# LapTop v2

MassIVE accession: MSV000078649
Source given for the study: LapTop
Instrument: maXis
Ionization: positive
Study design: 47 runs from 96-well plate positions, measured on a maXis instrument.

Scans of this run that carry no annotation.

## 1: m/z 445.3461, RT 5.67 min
105.077 [93]
109.104 [87]
137.171 [79]
143.055 [100]
147.050 [98]
147.081 [85]
157.078 [90]
160.133 [85]
165.091 [82]
166.099 [80]
167.090 [80]
193.070 [77]
193.123 [85]
196.122 [82]
229.039 [84]
244.172 [87]
261.108 [80]
307.152 [80]
320.741 [82]
387.802 [79]
407.203 [84]
443.265 [85]

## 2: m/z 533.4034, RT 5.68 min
105.038 [9]
109.067 [9]
130.141 [8]
143.091 [8]
149.102 [11]
157.108 [8]
160.131 [8]
161.101 [8]
165.086 [8]
193.125 [8]
264.166 [11]
294.106 [8]
313.176 [8]
361.235 [10]
377.216 [13]
398.203 [8]
418.224 [8]
419.278 [15]
445.290 [10]
475.269 [10]
531.269 [8]
531.364 [100]

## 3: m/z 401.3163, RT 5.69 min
92.062 [29]
142.089 [30]
147.118 [26]
161.101 [26]
181.098 [24]
182.068 [26]
182.941 [29]
198.106 [26]
221.743 [24]
231.051 [25]
242.788 [29]
249.097 [31]
250.927 [28]
266.145 [34]
269.161 [25]
283.084 [25]
283.263 [100]
284.266 [43]
293.953 [24]
313.180 [24]
391.099 [26]
398.234 [25]

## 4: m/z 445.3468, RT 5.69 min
103.057 [68]
119.033 [70]
139.071 [67]
149.095 [66]
158.064 [58]
161.089 [59]
166.879 [59]
179.083 [70]
182.785 [78]
189.191 [61]
191.033 [75]
192.118 [92]
202.129 [59]
211.095 [67]
217.142 [58]
219.177 [61]
261.111 [59]
263.159 [66]
291.171 [64]
331.185 [100]
399.226 [63]
443.251 [64]

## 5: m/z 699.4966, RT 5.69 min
133.100 [33]
139.115 [29]
165.083 [26]
177.128 [58]
211.093 [40]
259.171 [37]
293.210 [41]
349.199 [28]
361.196 [26]
417.253 [28]
455.268 [30]
473.278 [31]
485.319 [28]
491.307 [27]
509.333 [32]
511.336 [100]
511.401 [40]
512.344 [57]
681.435 [30]
682.431 [34]
683.431 [29]
697.430 [44]

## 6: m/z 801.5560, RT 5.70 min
101.022 [51]
123.083 [51]
131.083 [100]
173.096 [55]
199.091 [50]
227.134 [50]
235.158 [49]
239.244 [52]
243.126 [65]
251.135 [53]
301.681 [65]
313.285 [72]
335.120 [49]
363.217 [60]
515.327 [50]
543.333 [59]
543.386 [61]
568.339 [66]
609.351 [50]
797.447 [52]
798.457 [51]
799.469 [57]

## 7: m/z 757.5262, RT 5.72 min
169.118 [33]
170.106 [50]
171.116 [46]
175.870 [33]
186.140 [35]
213.111 [53]
229.149 [42]
241.158 [34]
263.126 [44]
314.169 [38]
319.224 [33]
331.174 [41]
379.237 [51]
385.246 [36]
391.203 [39]
411.235 [34]
417.261 [35]
461.278 [38]
551.297 [44]
753.468 [37]
753.525 [35]
755.459 [100]

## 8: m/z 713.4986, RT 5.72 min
106.004 [23]
151.078 [22]
183.111 [40]
189.109 [28]
211.101 [23]
215.139 [30]
227.121 [32]
237.154 [39]
295.227 [26]
345.202 [28]
349.252 [24]
365.134 [90]
366.131 [47]
367.141 [35]
371.166 [26]
373.231 [34]
422.154 [31]
453.281 [24]
523.318 [22]
693.397 [39]
710.451 [22]
711.405 [100]

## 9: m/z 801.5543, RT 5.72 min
107.085 [70]
135.111 [59]
184.077 [59]
227.128 [58]
229.135 [77]
253.141 [45]
277.150 [45]
277.180 [85]
287.170 [44]
333.209 [67]
365.133 [100]
459.272 [94]
469.340 [52]
524.822 [48]
543.395 [53]
544.387 [61]
603.336 [44]
617.353 [45]
717.485 [51]
780.392 [46]
799.415 [48]
799.515 [47]

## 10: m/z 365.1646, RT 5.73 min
96.929 [26]
105.032 [100]
106.037 [27]
107.084 [29]
111.080 [37]
119.070 [30]
119.085 [30]
123.008 [27]
134.107 [34]
140.991 [33]
145.065 [26]
145.094 [25]
160.071 [26]
161.094 [25]
163.075 [33]
179.004 [33]
195.184 [30]
225.051 [26]
237.053 [24]
248.122 [30]
277.100 [25]
282.108 [28]

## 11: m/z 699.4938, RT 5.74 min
107.086 [21]
163.074 [100]
181.087 [21]
189.090 [38]
191.105 [22]
223.113 [22]
225.110 [22]
229.207 [26]
245.068 [21]
351.202 [23]
355.153 [38]
355.194 [36]
356.144 [25]
361.209 [34]
365.139 [60]
375.215 [21]
381.213 [22]
513.315 [24]
543.263 [32]
695.400 [22]
697.349 [35]
697.423 [47]

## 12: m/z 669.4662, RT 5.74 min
96.087 [19]
105.030 [18]
107.084 [29]
125.101 [18]
143.091 [21]
149.094 [20]
161.097 [17]
161.127 [18]
175.108 [24]
177.096 [18]
215.099 [17]
215.171 [20]
225.167 [20]
247.128 [24]
253.149 [23]
329.209 [28]
354.186 [19]
365.138 [100]
366.136 [25]
367.142 [24]
397.221 [19]
509.306 [18]
